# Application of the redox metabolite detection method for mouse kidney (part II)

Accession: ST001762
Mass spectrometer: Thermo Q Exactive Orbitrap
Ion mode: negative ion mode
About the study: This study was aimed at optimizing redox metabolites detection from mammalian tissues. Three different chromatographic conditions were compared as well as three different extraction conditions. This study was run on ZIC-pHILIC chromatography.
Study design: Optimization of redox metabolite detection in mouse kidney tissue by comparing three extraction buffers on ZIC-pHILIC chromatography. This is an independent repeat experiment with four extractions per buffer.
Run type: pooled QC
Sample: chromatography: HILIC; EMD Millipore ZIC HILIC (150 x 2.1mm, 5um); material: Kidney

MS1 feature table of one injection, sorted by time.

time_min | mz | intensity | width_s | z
19.85 | 584.790 | 4.5e4 | 9 | -
19.85 | 591.788 | 3.9e4 | 4 | -
19.85 | 399.855 | 3.7e4 | 5 | -
19.88 | 620.786 | 5.4e4 | 19 | -
19.88 | 583.799 | 5.0e4 | 4 | -
19.88 | 507.836 | 4.6e4 | 4 | -
19.88 | 241.145 | 4.4e4 | 4 | -
19.88 | 924.678 | 4.3e4 | 13 | -
19.88 | 637.775 | 4.2e4 | 4 | -
19.88 | 436.860 | 4.2e4 | 4 | -
19.88 | 514.825 | 3.9e4 | 7 | -
19.90 | 134.986 | 1.1e5 | 46 | -
19.90 | 166.023 | 5.2e4 | 12 | -
19.90 | 626.780 | 4.3e4 | 6 | -
19.90 | 127.040 | 4.0e4 | 15 | -
19.93 | 109.041 | 8.3e4 | 15 | -
19.93 | 373.885 | 6.3e4 | 3 | -
19.93 | 178.975 | 5.1e4 | 45 | -
19.93 | 396.852 | 4.1e4 | 3 | -
19.93 | 646.786 | 3.9e4 | 4 | -
19.95 | 408.855 | 1.4e5 | 18 | -
19.95 | 372.860 | 5.8e4 | 12 | -
19.95 | 449.833 | 4.5e4 | 12 | -
19.98 | 375.869 | 9.0e4 | 18 | -
19.98 | 246.942 | 5.1e4 | 16 | -
19.98 | 200.174 | 4.3e4 | 14 | -
19.98 | 250.920 | 4.1e4 | 6 | -
19.98 | 150.002 | 3.9e4 | 13 | -
20.00 | 564.793 | 4.1e4 | 13 | -
20.00 | 456.835 | 1.9e5 | 13 | -
20.00 | 355.872 | 1.3e5 | 9 | 1
20.00 | 628.773 | 1.1e5 | 12 | -
20.00 | 562.800 | 9.0e4 | 12 | -
20.00 | 328.925 | 7.1e4 | 23 | -
20.00 | 389.871 | 4.9e4 | 3 | -
20.00 | 128.997 | 4.5e4 | 9 | -
20.00 | 555.798 | 3.8e4 | 5 | -
20.00 | 276.901 | 3.7e4 | 5 | -
20.03 | 138.942 | 2.4e5 | 9 | -
20.03 | 522.806 | 1.3e5 | 16 | -
20.03 | 352.865 | 7.6e4 | 10 | -
20.03 | 405.847 | 6.2e4 | 6 | -
20.03 | 840.706 | 5.4e4 | 22 | -
20.03 | 425.842 | 5.4e4 | 8 | -
20.03 | 458.829 | 4.4e4 | 12 | -
20.03 | 516.789 | 3.9e4 | 11 | -
20.05 | 413.834 | 3.8e4 | 6 | 1
20.08 | 416.842 | 4.1e5 | 13 | 1
20.08 | 316.893 | 7.5e4 | 20 | -
20.08 | 538.779 | 7.3e4 | 14 | -
20.08 | 424.829 | 5.0e4 | 8 | -
20.08 | 504.803 | 4.3e4 | 5 | -
20.10 | 410.825 | 7.6e4 | 12 | -
20.10 | 578.774 | 5.3e4 | 7 | -
20.10 | 450.817 | 4.5e4 | 12 | -
20.13 | 432.816 | 1.9e5 | 15 | 1
20.13 | 344.853 | 1.0e5 | 15 | -
20.13 | 254.919 | 1.0e5 | 21 | -
20.13 | 363.860 | 5.5e4 | 9 | -
20.13 | 644.747 | 4.4e4 | 11 | -
20.13 | 371.847 | 4.3e4 | 4 | 1
20.13 | 312.876 | 4.1e4 | 15 | -
20.13 | 118.918 | 4.0e4 | 20 | -
20.13 | 404.841 | 3.9e4 | 11 | -
20.15 | 144.975 | 3.9e5 | 8 | -
20.15 | 366.844 | 2.9e5 | 16 | -
20.15 | 472.809 | 9.7e4 | 12 | -
20.15 | 278.882 | 6.2e4 | 17 | -
20.15 | 222.924 | 6.0e4 | 24 | -
20.15 | 426.798 | 5.6e4 | 20 | -
20.15 | 154.947 | 5.0e4 | 36 | -
20.15 | 322.896 | 4.7e4 | 15 | -
20.15 | 660.721 | 4.2e4 | 6 | -
20.15 | 398.839 | 3.7e4 | 8 | -
20.15 | 421.822 | 3.7e4 | 3 | -
20.18 | 328.850 | 7.0e4 | 15 | -
20.18 | 554.755 | 5.7e4 | 11 | -
20.18 | 169.087 | 5.5e4 | 35 | -
20.22 | 448.790 | 1.6e5 | 21 | -
20.23 | 570.729 | 5.5e4 | 11 | -
20.23 | 466.790 | 5.0e4 | 13 | -
20.23 | 368.842 | 4.9e4 | 14 | -
20.25 | 282.903 | 6.9e4 | 24 | -
20.25 | 488.782 | 6.7e4 | 14 | -
20.25 | 504.756 | 6.2e4 | 21 | -
20.28 | 191.020 | 4.5e4 | 18 | -
20.28 | 450.788 | 4.3e4 | 15 | -
20.30 | 118.958 | 2.2e5 | 17 | -
20.30 | 304.870 | 5.2e4 | 24 | -
20.32 | 382.818 | 2.3e5 | 45 | -
20.33 | 115.076 | 4.2e5 | 162 | -
20.33 | 106.041 | 8.5e4 | 6 | -
20.33 | 520.730 | 6.1e4 | 33 | -
20.33 | 586.703 | 5.1e4 | 27 | -
20.33 | 466.762 | 4.8e4 | 39 | -
20.43 | 154.915 | 3.9e5 | 13 | -
20.43 | 400.790 | 6.5e4 | 34 | -
20.43 | 384.816 | 6.0e4 | 17 | -
20.45 | 117.963 | 6.3e4 | 36 | -
20.45 | 127.076 | 3.9e4 | 39 | -
20.48 | 90.971 | 4.2e5 | 35 | -
20.48 | 342.826 | 3.5e5 | 44 | -
20.48 | 464.764 | 1.7e5 | 36 | -
20.48 | 320.844 | 1.3e5 | 36 | -
20.48 | 162.948 | 1.3e5 | 36 | -
20.48 | 216.916 | 1.0e5 | 38 | -
20.48 | 420.800 | 5.3e4 | 21 | -
20.48 | 131.071 | 4.1e4 | 15 | -
20.50 | 161.945 | 5.1e4 | 29 | -
20.50 | 221.891 | 4.0e4 | 12 | -
20.53 | 118.958 | 3.3e5 | 10 | -
20.53 | 336.818 | 1.4e5 | 28 | -
20.53 | 278.852 | 1.2e5 | 33 | -
20.53 | 360.798 | 9.2e4 | 30 | -
20.53 | 117.955 | 8.7e4 | 38 | -
20.53 | 602.676 | 4.9e4 | 26 | -
20.53 | 169.087 | 4.8e4 | 20 | -
20.53 | 139.976 | 3.8e4 | 35 | -
20.55 | 294.826 | 6.0e4 | 18 | -
20.55 | 114.020 | 4.0e4 | 27 | -
20.55 | 182.010 | 3.8e4 | 33 | -
20.57 | 398.792 | 2.2e5 | 37 | -
20.58 | 198.905 | 2.9e5 | 36 | -
20.58 | 344.824 | 9.0e4 | 39 | -
20.58 | 564.723 | 5.1e4 | 6 | -
20.58 | 338.816 | 4.2e4 | 27 | -
20.60 | 496.712 | 8.7e4 | 27 | -
20.60 | 482.736 | 5.7e4 | 24 | -
20.60 | 200.903 | 5.1e4 | 32 | -
20.60 | 580.694 | 4.7e4 | 18 | -
20.63 | 238.859 | 1.6e5 | 33 | -
20.63 | 416.764 | 6.1e4 | 21 | -
20.63 | 458.746 | 4.0e4 | 6 | -
20.63 | 514.727 | 3.9e4 | 5 | -
20.65 | 436.774 | 4.5e4 | 23 | -
20.65 | 118.958 | 3.5e5 | 20 | -
20.65 | 358.800 | 3.0e5 | 32 | -
20.65 | 480.738 | 1.5e5 | 32 | -
20.65 | 374.774 | 9.0e4 | 22 | -
20.65 | 156.914 | 7.8e4 | 32 | -
20.65 | 376.801 | 7.3e4 | 42 | -
20.65 | 314.851 | 5.1e4 | 10 | -
20.65 | 266.893 | 4.2e4 | 28 | -
20.65 | 194.949 | 4.0e4 | 8 | -
20.65 | 127.040 | 4.0e4 | 16 | -
20.67 | 414.766 | 1.4e5 | 26 | -
20.67 | 498.710 | 3.7e4 | 18 | -
20.68 | 292.828 | 1.9e5 | 27 | -
20.68 | 336.809 | 4.2e4 | 27 | -
20.68 | 430.740 | 3.9e4 | 20 | -
20.70 | 74.968 | 9.4e4 | 39 | -
20.70 | 172.926 | 7.0e4 | 36 | -
20.70 | 185.082 | 5.2e4 | 23 | -
20.70 | 161.953 | 4.8e4 | 30 | -
20.70 | 338.845 | 4.1e4 | 8 | -
20.73 | 232.905 | 6.4e4 | 21 | -
20.75 | 536.704 | 4.3e4 | 21 | -
20.78 | 260.906 | 4.3e4 | 9 | -
20.90 | 90.971 | 4.1e5 | 11 | -
20.95 | 106.041 | 1.7e5 | 6 | -
20.95 | 109.041 | 1.5e5 | 6 | -
